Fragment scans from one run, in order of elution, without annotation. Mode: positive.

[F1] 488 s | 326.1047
324.334 : 516, 283.205 : 430, 242.247 : 1728, 227.142 : 385, 201.960 : 427, 200.199 : 610, 199.965 : 9999, 197.133 : 632, 185.129 : 569, 171.116 : 408, 169.097 : 681, 168.979 : 501, 167.984 : 389, 167.010 : 430, 166.981 : 1579, 165.976 : 3083, 155.142 : 389, 109.103 : 456

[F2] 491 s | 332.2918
332.292 : 9999, 291.214 : 1492, 253.006 : 1507, 251.184 : 1193, 249.170 : 1522, 245.224 : 1240, 240.231 : 1334, 239.087 : 1256, 208.873 : 1398, 199.148 : 1617, 193.068 : 1632, 167.142 : 2025, 159.118 : 1492, 151.144 : 1240, 136.024 : 1883, 134.106 : 1538, 121.098 : 1412, 109.100 : 1334

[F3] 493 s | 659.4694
659.471 : 9999, 657.434 : 169, 656.530 : 255, 358.269 : 209, 350.337 : 215, 331.257 : 180, 322.234 : 156, 320.284 : 182, 311.313 : 420, 310.306 : 433, 304.250 : 157, 298.308 : 388, 204.128 : 163, 149.134 : 197, 147.112 : 267, 131.088 : 294, 117.067 : 185, 115.088 : 188

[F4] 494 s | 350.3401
350.345 : 9999, 263.216 : 1341, 226.163 : 1138, 213.133 : 1102, 183.124 : 1233, 171.115 : 1688, 170.104 : 1424, 169.099 : 1797, 167.139 : 1186, 158.104 : 1653, 156.147 : 1341, 145.111 : 1496, 121.094 : 1114, 117.071 : 1294, 111.118 : 1712, 111.087 : 1246, 97.100 : 1485, 95.088 : 1700

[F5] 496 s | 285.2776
240.227 : 7393, 238.258 : 6611, 230.139 : 7132, 203.119 : 4348, 172.096 : 6696, 159.135 : 7829, 149.126 : 6521, 145.096 : 9999, 138.007 : 4000, 135.107 : 5563, 125.091 : 4869, 105.071 : 5045, 103.073 : 6436, 102.090 : 8871

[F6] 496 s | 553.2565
551.641 : 2224, 551.358 : 2423, 550.391 : 2585, 550.349 : 2152, 504.203 : 2441, 388.268 : 2080, 386.271 : 9999, 297.216 : 2062, 189.167 : 2386, 167.995 : 3127, 163.143 : 1990, 133.106 : 1935, 121.104 : 3562, 119.083 : 2785, 108.029 : 2025, 106.031 : 4357, 99.017 : 2279, 96.090 : 2043

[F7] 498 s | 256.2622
256.259 : 9999, 200.196 : 190, 186.185 : 200, 173.170 : 150, 169.178 : 144, 158.155 : 162, 156.128 : 172, 144.134 : 497, 133.100 : 192, 131.060 : 170, 130.120 : 298, 128.106 : 154, 116.105 : 323, 103.097 : 144, 102.090 : 1150, 102.005 : 146, 96.086 : 242, 95.890 : 204

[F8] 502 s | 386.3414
386.338 : 9999, 384.331 : 854, 366.238 : 763, 325.286 : 687, 306.297 : 674, 304.259 : 1509, 291.024 : 937, 290.242 : 841, 289.257 : 776, 257.265 : 1393, 256.263 : 1489, 163.122 : 745, 154.125 : 1656, 149.147 : 706, 145.099 : 1219, 111.130 : 693, 105.070 : 815, 95.079 : 770

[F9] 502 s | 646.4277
646.429 : 9999, 644.409 : 724, 587.411 : 898, 586.409 : 3471, 526.391 : 770, 474.281 : 1187, 414.256 : 576, 338.340 : 1763, 312.323 : 2300, 310.312 : 471, 280.153 : 2383, 262.143 : 1100, 256.252 : 553, 244.133 : 481, 234.145 : 752, 216.134 : 591, 121.103 : 491, 119.084 : 755

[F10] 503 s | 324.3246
284.292 : 9999, 265.192 : 1536, 255.210 : 1699, 243.248 : 3840, 239.194 : 1716, 195.116 : 1536, 181.103 : 2352, 170.153 : 2157, 161.127 : 1667, 158.111 : 1601, 156.144 : 1536, 143.088 : 1732, 142.122 : 3840, 142.073 : 1634, 135.119 : 1552, 133.099 : 3056, 130.119 : 2041, 128.108 : 2942

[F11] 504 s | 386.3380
386.338 : 9999, 384.313 : 1141, 384.245 : 617, 322.304 : 682, 289.244 : 682, 288.180 : 696, 266.250 : 753, 231.211 : 617, 217.160 : 653, 215.175 : 674, 199.146 : 1255, 164.148 : 703, 161.131 : 997, 145.099 : 717, 135.119 : 825, 135.077 : 631, 133.105 : 617, 97.088 : 660

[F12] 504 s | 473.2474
473.247 : 9999, 437.270 : 102, 389.159 : 55, 375.142 : 128, 363.117 : 88, 347.106 : 119, 319.076 : 55, 279.022 : 52, 265.009 : 183, 264.022 : 154, 263.009 : 316, 253.002 : 87, 252.002 : 299, 251.013 : 75, 250.005 : 580, 238.169 : 56, 190.031 : 191, 167.990 : 137

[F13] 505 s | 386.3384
386.337 : 9999, 384.336 : 1136, 289.252 : 651, 271.238 : 1095, 261.164 : 776, 257.261 : 644, 246.150 : 617, 243.209 : 617, 210.184 : 1219, 203.087 : 686, 191.188 : 589, 188.051 : 748, 159.117 : 804, 149.128 : 1046, 135.117 : 1171, 121.096 : 804, 100.108 : 596, 100.076 : 713

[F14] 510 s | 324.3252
324.325 : 9999, 293.880 : 641, 240.232 : 608, 239.182 : 476, 238.159 : 608, 226.176 : 456, 187.145 : 489, 185.179 : 595, 173.084 : 621, 169.097 : 549, 169.000 : 595, 167.990 : 2776, 156.146 : 641, 155.083 : 542, 145.105 : 1005, 140.075 : 747, 129.066 : 760, 125.031 : 582

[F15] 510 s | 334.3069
334.312 : 5058, 253.189 : 1049, 240.215 : 708, 240.186 : 1011, 226.255 : 1315, 213.115 : 872, 207.109 : 796, 184.163 : 683, 181.130 : 796, 168.988 : 936, 167.992 : 9999, 156.094 : 948, 152.112 : 872, 149.134 : 898, 142.125 : 1062, 119.086 : 1454, 114.088 : 1504, 104.062 : 708

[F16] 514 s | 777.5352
352.354 : 795, 293.120 : 1136, 275.108 : 853, 257.101 : 978, 242.218 : 2007, 241.214 : 9999, 239.088 : 1909, 227.197 : 2265, 210.191 : 1590, 209.190 : 6381, 192.180 : 861, 191.178 : 4028, 184.076 : 1008, 153.055 : 906, 135.115 : 881, 129.055 : 1443, 121.100 : 760, 111.046 : 1224

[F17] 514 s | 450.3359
450.334 : 9999, 432.243 : 226, 407.347 : 231, 402.295 : 256, 389.415 : 231, 369.253 : 627, 368.258 : 2372, 336.260 : 213, 311.200 : 221, 281.190 : 216, 267.079 : 241, 218.149 : 437, 191.133 : 231, 181.966 : 229, 178.995 : 218, 171.120 : 254, 167.992 : 1523, 165.080 : 272

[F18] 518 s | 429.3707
429.367 : 9999, 427.310 : 1223, 411.355 : 2434, 393.355 : 1271, 372.143 : 1330, 316.078 : 1241, 264.185 : 1157, 249.161 : 1038, 229.196 : 1038, 194.156 : 1074, 191.141 : 1659, 175.110 : 1557, 166.986 : 1258, 151.142 : 1068, 147.115 : 1163, 145.103 : 1258, 133.099 : 1640, 109.100 : 1306

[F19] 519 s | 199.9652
199.963 : 843, 168.982 : 423, 167.984 : 1769, 167.946 : 411, 167.019 : 387, 166.983 : 9999, 165.976 : 5864, 143.080 : 531, 138.968 : 463, 135.008 : 419, 131.949 : 188, 123.011 : 379, 122.008 : 479, 109.003 : 272, 107.999 : 307, 102.031 : 339

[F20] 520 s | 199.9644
199.962 : 1560, 187.982 : 149, 183.089 : 236, 168.980 : 583, 167.987 : 666, 166.984 : 9999, 166.953 : 314, 165.977 : 6777, 155.083 : 290, 130.038 : 426, 128.103 : 364, 123.012 : 153, 122.001 : 252, 108.002 : 157, 96.937 : 261

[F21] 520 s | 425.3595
425.362 : 9999, 423.355 : 753, 422.335 : 630, 413.257 : 777, 408.264 : 806, 314.179 : 648, 262.171 : 1000, 261.161 : 906, 260.017 : 1113, 253.166 : 606, 247.147 : 842, 225.164 : 1100, 197.136 : 618, 195.118 : 648, 185.136 : 718, 145.101 : 965, 143.085 : 1030, 134.050 : 612

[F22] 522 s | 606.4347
604.422 : 655, 603.430 : 826, 546.429 : 590, 435.297 : 1093, 434.288 : 2695, 408.281 : 583, 388.278 : 712, 323.169 : 1626, 322.163 : 9999, 308.293 : 1272, 305.152 : 621, 304.153 : 3308, 277.159 : 586, 276.159 : 3488, 276.115 : 541, 258.151 : 983, 189.127 : 643, 119.084 : 910

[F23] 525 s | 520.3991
520.394 : 2241, 518.468 : 487, 517.459 : 494, 436.390 : 502, 409.276 : 740, 408.271 : 1669, 297.155 : 468, 296.146 : 903, 278.139 : 1684, 251.144 : 1848, 250.143 : 9999, 237.114 : 632, 232.127 : 914, 209.068 : 539, 191.107 : 2272, 190.122 : 1784, 181.117 : 840, 96.082 : 487

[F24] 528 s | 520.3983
520.398 : 4626, 408.285 : 1839, 366.376 : 1739, 297.156 : 1421, 296.151 : 2236, 284.300 : 1351, 279.146 : 1328, 278.136 : 2795, 251.149 : 3322, 250.143 : 9999, 240.083 : 970, 232.133 : 3252, 209.112 : 1359, 208.062 : 1335, 191.105 : 3137, 190.121 : 1219, 163.118 : 1576, 149.097 : 2430

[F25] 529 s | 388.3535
388.355 : 8056, 386.248 : 8432, 317.219 : 784, 308.298 : 1437, 306.184 : 1481, 305.175 : 1525, 304.172 : 9999, 251.184 : 884, 244.263 : 1116, 231.121 : 950, 213.164 : 784, 205.098 : 773, 174.137 : 807, 172.076 : 773, 155.090 : 1072, 125.098 : 1282, 110.059 : 928, 107.078 : 994

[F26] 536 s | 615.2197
613.368 : 199, 450.228 : 547, 449.236 : 1537, 448.234 : 5888, 446.219 : 257, 313.216 : 161, 311.313 : 191, 310.299 : 179, 296.294 : 161, 281.249 : 179, 245.222 : 249, 223.131 : 176, 223.058 : 229, 199.151 : 161, 169.990 : 590, 168.997 : 959, 167.991 : 9999, 119.086 : 254

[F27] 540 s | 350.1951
348.300 : 314, 348.266 : 514, 270.277 : 2414, 257.227 : 496, 231.111 : 352, 218.113 : 323, 204.097 : 352, 169.992 : 348, 168.995 : 760, 167.992 : 9999, 163.201 : 361, 143.085 : 352, 140.848 : 335, 136.021 : 412, 129.072 : 378, 128.113 : 365, 127.103 : 484, 117.065 : 721

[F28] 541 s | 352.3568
352.356 : 9999, 298.308 : 507, 271.284 : 404, 270.273 : 462, 242.258 : 388, 212.942 : 198, 184.170 : 239, 169.989 : 251, 168.990 : 261, 167.994 : 1553, 158.153 : 225, 156.146 : 213, 154.175 : 222, 142.124 : 263, 130.160 : 483, 124.022 : 261, 116.116 : 277, 102.058 : 220

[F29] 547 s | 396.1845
394.408 : 235, 394.349 : 884, 394.316 : 320, 393.378 : 206, 327.297 : 169, 313.332 : 332, 312.326 : 248, 213.980 : 259, 204.113 : 172, 202.966 : 194, 201.961 : 927, 200.965 : 759, 199.965 : 9999, 185.128 : 254, 168.980 : 178, 166.983 : 1649, 165.976 : 2320, 131.090 : 157

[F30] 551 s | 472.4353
470.456 : 9999, 470.394 : 3425, 469.451 : 3272, 469.350 : 3699, 455.349 : 3425, 365.350 : 4129, 364.351 : 9386, 304.213 : 3363, 282.273 : 4894, 265.247 : 4466, 253.090 : 3149, 231.122 : 3395, 195.116 : 4065, 173.129 : 3332, 159.111 : 5045, 112.104 : 3058, 108.054 : 4432, 107.052 : 9848

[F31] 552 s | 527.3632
527.365 : 3803, 525.425 : 1091, 524.426 : 533, 509.430 : 528, 402.228 : 3203, 401.223 : 8505, 401.143 : 622, 326.198 : 518, 325.199 : 1091, 316.222 : 548, 310.316 : 687, 298.251 : 493, 287.105 : 573, 276.082 : 2062, 275.085 : 9999, 239.094 : 603, 199.048 : 2261, 167.989 : 538

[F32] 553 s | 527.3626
527.368 : 3108, 525.520 : 459, 524.516 : 553, 498.576 : 428, 403.236 : 593, 402.226 : 2207, 401.224 : 7626, 276.081 : 1449, 275.083 : 9999, 265.127 : 383, 238.109 : 401, 200.042 : 388, 199.051 : 1573, 194.249 : 526, 181.042 : 566, 165.162 : 383, 105.068 : 392, 99.043 : 424

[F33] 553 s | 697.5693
697.575 : 1555, 695.511 : 1889, 369.319 : 4921, 353.311 : 1664, 352.293 : 3828, 351.293 : 4448, 219.129 : 1398, 201.164 : 1329, 167.995 : 1644, 161.095 : 2293, 159.078 : 2431, 151.081 : 1466, 141.067 : 1388, 140.106 : 1398, 121.095 : 1831, 119.087 : 3357, 116.068 : 3562, 115.086 : 9999

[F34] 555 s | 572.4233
570.515 : 332, 530.370 : 296, 529.373 : 544, 528.372 : 3415, 527.439 : 224, 527.368 : 9999, 527.309 : 400, 402.231 : 2712, 401.225 : 6620, 329.329 : 206, 276.195 : 208, 276.090 : 627, 275.084 : 5595, 237.182 : 210, 211.152 : 212, 199.053 : 562, 137.064 : 212, 131.090 : 217

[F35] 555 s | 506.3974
506.397 : 9999, 504.453 : 1032, 504.372 : 453, 466.405 : 257, 458.340 : 245, 425.319 : 815, 424.321 : 2062, 363.250 : 331, 351.331 : 237, 323.267 : 234, 251.046 : 673, 242.066 : 473, 219.207 : 382, 212.146 : 237, 168.002 : 262, 149.094 : 271, 148.068 : 251, 147.114 : 277

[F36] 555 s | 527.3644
527.366 : 2780, 524.396 : 135, 442.262 : 126, 402.230 : 1188, 401.226 : 7416, 401.161 : 157, 368.391 : 225, 325.196 : 159, 277.094 : 162, 276.083 : 1026, 275.083 : 9999, 231.187 : 151, 223.085 : 128, 199.053 : 1284, 181.042 : 419, 154.130 : 130, 110.119 : 134, 105.069 : 136

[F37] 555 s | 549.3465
549.345 : 9999, 547.383 : 271, 547.277 : 378, 546.477 : 303, 546.409 : 509, 509.379 : 271, 468.361 : 414, 463.224 : 375, 438.251 : 254, 369.360 : 365, 342.352 : 251, 203.141 : 450, 191.143 : 388, 176.156 : 339, 163.147 : 254, 145.092 : 329, 128.074 : 329, 95.075 : 261

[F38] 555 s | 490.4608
488.428 : 1598, 488.329 : 652, 447.363 : 600, 421.421 : 1736, 420.419 : 5712, 365.360 : 848, 364.353 : 1655, 324.241 : 588, 322.227 : 825, 285.298 : 2502, 284.295 : 9999, 270.246 : 652, 252.229 : 1730, 183.189 : 698, 182.188 : 3713, 163.034 : 617, 157.121 : 686, 109.093 : 900

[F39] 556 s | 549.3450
549.343 : 9999, 547.497 : 604, 547.370 : 416, 546.554 : 501, 546.500 : 480, 407.146 : 476, 378.295 : 527, 368.396 : 848, 322.159 : 429, 309.260 : 386, 285.267 : 442, 275.084 : 463, 253.149 : 489, 175.152 : 454, 145.098 : 399, 139.076 : 399, 124.085 : 411, 95.085 : 600

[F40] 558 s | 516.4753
514.405 : 1407, 447.434 : 4133, 446.433 : 9999, 435.381 : 1594, 432.364 : 1793, 421.291 : 1457, 364.342 : 1283, 362.347 : 1918, 350.279 : 1781, 311.306 : 2502, 310.306 : 5019, 275.179 : 1245, 252.229 : 1669, 224.235 : 1208, 182.186 : 2254, 142.114 : 1183, 135.113 : 1271, 97.091 : 1295

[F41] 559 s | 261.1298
261.129 : 9999, 240.144 : 1190, 201.115 : 1573, 167.075 : 1229

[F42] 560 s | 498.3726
498.380 : 1644, 496.478 : 1897, 496.391 : 1452, 479.330 : 1080, 332.258 : 1224, 257.096 : 1236, 241.110 : 1537, 239.088 : 1152, 208.123 : 4873, 207.121 : 7719, 171.014 : 1249, 161.047 : 1236, 139.039 : 1188, 137.042 : 9999, 135.028 : 1644, 130.073 : 2510, 129.068 : 6181, 110.014 : 1044

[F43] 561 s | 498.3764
496.480 : 2719, 495.354 : 703, 391.384 : 873, 334.233 : 1080, 332.245 : 951, 311.272 : 774, 242.104 : 1285, 241.103 : 3891, 208.120 : 1570, 207.116 : 9999, 205.107 : 909, 137.040 : 7192, 137.015 : 746, 130.066 : 1307, 129.068 : 2414, 105.071 : 1470, 105.035 : 838, 103.060 : 1016

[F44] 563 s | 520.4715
520.473 : 882, 518.465 : 836, 355.210 : 373, 340.202 : 505, 271.249 : 416, 270.238 : 3681, 251.043 : 404, 241.168 : 513, 239.254 : 416, 226.251 : 544, 225.237 : 3083, 224.236 : 9999, 169.085 : 362, 123.115 : 471, 119.086 : 696, 110.105 : 389, 109.101 : 420, 95.090 : 455

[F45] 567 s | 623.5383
623.537 : 325, 622.031 : 9999, 558.019 : 231, 540.007 : 1516, 477.993 : 752, 475.997 : 549, 455.994 : 251, 453.218 : 196, 415.973 : 326, 341.279 : 398, 327.075 : 222, 324.254 : 348, 323.269 : 439, 289.935 : 199, 211.060 : 214, 209.196 : 235, 116.071 : 247, 115.085 : 638

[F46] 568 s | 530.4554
528.371 : 1513, 527.565 : 1285, 516.355 : 1355, 451.788 : 1496, 432.229 : 1285, 431.221 : 2534, 430.221 : 9999, 418.424 : 1707, 402.230 : 6195, 364.308 : 1443, 363.289 : 1584, 335.194 : 1408, 275.081 : 2992, 270.269 : 1954, 237.149 : 1460, 218.113 : 1865, 214.152 : 1831, 167.991 : 2129

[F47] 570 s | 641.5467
641.544 : 7031, 601.343 : 3703, 580.358 : 3459, 579.359 : 2593, 475.284 : 1739, 454.221 : 2187, 453.219 : 8446, 369.305 : 2469, 352.288 : 4541, 351.301 : 5082, 333.295 : 3667, 327.074 : 7861, 310.306 : 1719, 308.292 : 9999, 237.221 : 1820, 142.122 : 1739, 116.073 : 2678, 115.084 : 7831

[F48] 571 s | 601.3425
601.343 : 9999, 542.393 : 1643, 541.397 : 867, 415.278 : 608, 407.330 : 518, 401.220 : 801, 382.894 : 524, 327.080 : 873, 302.219 : 578, 277.227 : 524, 204.098 : 524, 202.158 : 524, 178.073 : 572, 119.083 : 542, 117.083 : 530, 117.063 : 560, 116.089 : 590, 112.111 : 608

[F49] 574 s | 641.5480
641.548 : 3506, 602.349 : 2098, 601.344 : 8979, 581.375 : 1194, 580.368 : 4816, 579.357 : 5112, 455.227 : 1553, 454.220 : 8710, 453.224 : 9999, 369.312 : 5810, 352.304 : 3127, 352.281 : 3159, 351.297 : 4668, 333.291 : 2966, 328.080 : 4143, 327.078 : 7040, 251.047 : 2055, 115.084 : 5585

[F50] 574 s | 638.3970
601.343 : 1167, 581.365 : 872, 580.359 : 2639, 579.352 : 9403, 454.224 : 1937, 453.219 : 9999, 369.307 : 773, 352.285 : 1371, 351.302 : 1399, 328.076 : 1876, 327.077 : 8612, 310.306 : 679, 308.289 : 472, 265.121 : 1230, 264.122 : 2047, 251.052 : 1123, 192.138 : 671, 115.085 : 1438

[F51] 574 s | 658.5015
658.503 : 9999, 656.528 : 327, 656.484 : 575, 655.530 : 364, 601.338 : 407, 548.383 : 296, 547.382 : 1130, 546.381 : 1846, 434.254 : 350, 416.238 : 410, 361.307 : 271, 330.747 : 364, 322.136 : 402, 322.122 : 262, 231.187 : 251, 186.063 : 248, 183.117 : 327, 116.081 : 282

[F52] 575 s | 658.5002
658.505 : 9999, 656.484 : 882, 656.223 : 348, 655.495 : 406, 548.375 : 348, 547.375 : 1188, 546.376 : 2805, 544.336 : 363, 504.353 : 345, 434.252 : 1288, 416.265 : 427, 324.261 : 377, 303.244 : 363, 261.180 : 395, 233.229 : 348, 232.157 : 466, 225.076 : 976, 173.136 : 355

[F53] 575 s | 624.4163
622.027 : 9999, 580.354 : 438, 579.363 : 1473, 558.015 : 691, 541.012 : 348, 540.005 : 1144, 477.990 : 582, 455.986 : 364, 454.213 : 308, 453.220 : 1689, 415.974 : 410, 328.075 : 317, 327.077 : 1846, 325.194 : 331, 324.253 : 466, 323.266 : 479, 289.935 : 322, 115.088 : 494

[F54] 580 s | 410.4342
410.437 : 1312, 338.251 : 256, 327.339 : 331, 326.345 : 334, 325.329 : 301, 285.299 : 3103, 284.293 : 9999, 227.148 : 271, 213.160 : 277, 207.101 : 304, 206.184 : 334, 206.098 : 1094, 201.159 : 265, 175.114 : 325, 163.155 : 253, 160.123 : 283, 147.108 : 274, 144.136 : 307

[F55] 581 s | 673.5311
673.539 : 1691, 671.535 : 9999, 559.471 : 249, 497.377 : 459, 425.326 : 206, 391.294 : 314, 374.285 : 1931, 373.282 : 8471, 338.237 : 267, 337.234 : 946, 265.174 : 588, 193.117 : 522, 177.087 : 1832, 167.991 : 240, 163.047 : 249, 137.067 : 501, 116.070 : 197, 115.088 : 329

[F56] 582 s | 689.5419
689.540 : 9999, 687.502 : 1032, 671.514 : 677, 576.462 : 1301, 575.465 : 1611, 551.495 : 1084, 391.290 : 4265, 373.277 : 556, 343.262 : 682, 326.254 : 596, 288.162 : 579, 276.096 : 682, 230.140 : 562, 193.124 : 562, 183.117 : 556, 171.122 : 671, 137.070 : 4575, 98.068 : 1015

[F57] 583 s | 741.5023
741.504 : 9999, 739.642 : 1136, 739.494 : 4467, 738.681 : 798, 738.623 : 1514, 604.544 : 1445, 603.534 : 4101, 600.504 : 1053, 599.538 : 846, 589.528 : 1149, 577.520 : 970, 575.430 : 826, 474.380 : 1183, 265.268 : 819, 265.246 : 950, 249.067 : 792, 236.150 : 1025, 195.004 : 1156

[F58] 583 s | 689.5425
689.535 : 9999, 687.570 : 592, 686.560 : 568, 624.448 : 604, 577.470 : 531, 576.458 : 906, 575.462 : 2827, 413.309 : 525, 391.288 : 2590, 364.351 : 906, 363.219 : 598, 321.235 : 658, 303.162 : 622, 217.196 : 628, 211.138 : 537, 137.064 : 5068, 129.069 : 592, 123.115 : 893

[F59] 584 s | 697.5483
697.549 : 9999, 695.595 : 474, 668.640 : 422, 400.298 : 2145, 399.300 : 4907, 399.244 : 402, 392.387 : 470, 379.337 : 698, 362.339 : 972, 352.293 : 614, 351.297 : 929, 283.092 : 450, 237.219 : 522, 197.080 : 546, 177.115 : 406, 166.037 : 534, 115.089 : 1148, 101.078 : 430

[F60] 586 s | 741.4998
741.499 : 9999, 739.642 : 2854, 738.632 : 1889, 683.458 : 2566, 604.540 : 3798, 603.536 : 6982, 590.515 : 2629, 589.520 : 2012, 527.229 : 1806, 474.376 : 2156, 471.426 : 1786, 347.220 : 1786, 339.286 : 4087, 265.257 : 3081, 252.145 : 2239, 164.009 : 2176, 149.132 : 1889, 111.112 : 2176

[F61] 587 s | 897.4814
732.436 : 1838, 676.360 : 2414, 675.359 : 6088, 620.310 : 4548, 619.297 : 8568, 565.236 : 2212, 564.232 : 6542, 563.231 : 9999, 513.265 : 2461, 415.317 : 1526, 395.294 : 1636, 292.051 : 1744, 245.153 : 1511, 163.112 : 2492, 149.057 : 1620, 141.122 : 1495, 137.135 : 1620, 107.056 : 2041

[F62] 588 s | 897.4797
895.039 : 1161, 711.261 : 1804, 676.362 : 2042, 675.348 : 6069, 620.291 : 3664, 619.290 : 7704, 565.234 : 1147, 564.224 : 2209, 563.225 : 9999, 563.178 : 1133, 513.199 : 1189, 436.232 : 1791, 382.150 : 1455, 353.294 : 1175, 219.176 : 3537, 205.120 : 1244, 181.158 : 1217, 163.109 : 2084

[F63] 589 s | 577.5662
577.566 : 1683, 535.483 : 1443, 475.307 : 948, 460.420 : 1415, 384.341 : 1244, 367.369 : 919, 341.349 : 9999, 339.328 : 3464, 327.170 : 948, 271.206 : 1400, 245.223 : 1244, 239.218 : 1075, 225.125 : 948, 205.195 : 933, 130.155 : 933, 121.098 : 962, 117.053 : 1542, 109.103 : 1146

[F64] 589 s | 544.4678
544.471 : 9999, 542.478 : 2428, 542.431 : 1273, 528.422 : 1290, 512.380 : 1562, 501.404 : 1612, 497.376 : 1443, 475.463 : 2003, 378.284 : 1103, 360.241 : 1171, 285.290 : 1664, 261.236 : 1359, 252.278 : 1069, 248.230 : 1256, 244.181 : 1324, 237.171 : 1391, 235.141 : 1443, 129.064 : 1155

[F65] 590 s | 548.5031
299.268 : 403, 298.268 : 2215, 285.260 : 1257, 284.259 : 5839, 270.237 : 1155, 253.273 : 1139, 252.268 : 8808, 239.256 : 1615, 238.249 : 9999, 225.238 : 794, 224.260 : 551, 224.239 : 619, 224.194 : 399, 151.143 : 418, 137.130 : 539, 121.116 : 479, 109.102 : 619, 97.099 : 574

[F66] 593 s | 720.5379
720.532 : 9999, 718.589 : 1042, 717.565 : 1247, 609.417 : 3286, 608.426 : 2973, 593.376 : 2912, 579.354 : 1095, 578.530 : 1323, 577.516 : 2556, 565.509 : 1019, 564.488 : 1004, 563.502 : 1278, 548.408 : 1361, 496.287 : 2046, 453.217 : 989, 384.164 : 965, 327.077 : 1787, 234.144 : 1095

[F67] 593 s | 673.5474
673.544 : 9999, 671.535 : 3239, 670.588 : 2268, 579.462 : 1123, 560.472 : 3117, 559.458 : 2834, 404.243 : 1145, 395.323 : 1963, 391.294 : 1483, 377.311 : 1559, 372.303 : 1080, 371.319 : 1232, 352.306 : 2301, 335.299 : 1254, 225.130 : 1156, 137.067 : 4885, 115.084 : 5429, 114.080 : 1286

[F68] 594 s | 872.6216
872.616 : 9999, 870.613 : 1265, 869.639 : 476, 813.596 : 539, 812.611 : 1380, 812.566 : 543, 700.474 : 450, 411.357 : 418, 380.171 : 654, 363.163 : 708, 362.162 : 695, 357.199 : 423, 355.147 : 454, 316.155 : 428, 298.136 : 668, 200.158 : 481, 141.124 : 428, 141.094 : 441

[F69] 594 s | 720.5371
720.533 : 9999, 717.557 : 1936, 610.435 : 1334, 609.434 : 2231, 608.404 : 8241, 593.384 : 1888, 582.384 : 1286, 579.358 : 1369, 578.525 : 2561, 577.508 : 3376, 563.501 : 3130, 549.397 : 1228, 496.294 : 2396, 496.264 : 1617, 453.210 : 1723, 327.069 : 2054, 313.274 : 1357, 260.124 : 2350

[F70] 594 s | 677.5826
677.589 : 2380, 675.550 : 2340, 675.478 : 1449, 674.562 : 2261, 413.353 : 1755, 397.344 : 1782, 396.325 : 1915, 395.328 : 6542, 385.302 : 1715, 378.300 : 3217, 377.317 : 4934, 359.311 : 1809, 333.295 : 1595, 325.271 : 1489, 159.076 : 2434, 138.070 : 1329, 136.033 : 1277, 115.084 : 9999

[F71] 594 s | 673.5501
673.550 : 9999, 671.532 : 5800, 671.418 : 813, 670.582 : 1200, 656.502 : 781, 560.478 : 1831, 542.464 : 765, 393.260 : 734, 391.289 : 900, 389.273 : 1042, 374.277 : 1578, 354.290 : 2186, 353.293 : 837, 349.153 : 734, 175.128 : 749, 137.067 : 6513, 136.037 : 2186, 117.073 : 749

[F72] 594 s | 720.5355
720.546 : 9999, 610.422 : 981, 609.424 : 2409, 608.425 : 2873, 593.373 : 1428, 579.363 : 1235, 578.530 : 1027, 577.515 : 1730, 563.504 : 2178, 548.395 : 1691, 497.293 : 1282, 496.293 : 2424, 467.236 : 1089, 454.228 : 1158, 453.219 : 1537, 327.095 : 1174, 324.147 : 1567, 116.045 : 818

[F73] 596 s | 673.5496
673.543 : 9999, 671.628 : 1898, 671.519 : 3840, 670.468 : 2108, 655.546 : 1687, 575.557 : 1551, 560.465 : 1551, 559.472 : 1716, 391.282 : 1898, 354.296 : 1701, 334.291 : 1701, 310.303 : 1837, 232.223 : 2048, 169.123 : 1792, 142.121 : 1656, 137.069 : 3630, 135.112 : 1747, 115.085 : 5239

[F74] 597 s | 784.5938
782.651 : 307, 782.532 : 374, 781.571 : 341, 781.523 : 325, 742.503 : 544, 741.502 : 1557, 237.112 : 313, 205.090 : 2013, 204.085 : 9999, 187.078 : 641, 186.075 : 4831, 169.068 : 572, 168.065 : 3618, 145.066 : 487, 144.062 : 2475, 139.059 : 599, 138.053 : 9706, 126.053 : 2469

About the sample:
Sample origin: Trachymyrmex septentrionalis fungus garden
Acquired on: maXis
Study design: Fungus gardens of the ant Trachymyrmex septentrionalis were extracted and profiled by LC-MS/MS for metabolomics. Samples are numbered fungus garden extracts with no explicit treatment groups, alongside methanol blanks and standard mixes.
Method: C18 UHPLC, maXis Q-TOF ESI
Extract: DCM:MeOH 2:1
Material: fungus garden
Study: 20180213 NSF FGA metadata MassIVE
Keywords: Fungus-growing Ants, Trachymyrmex septentrionalis
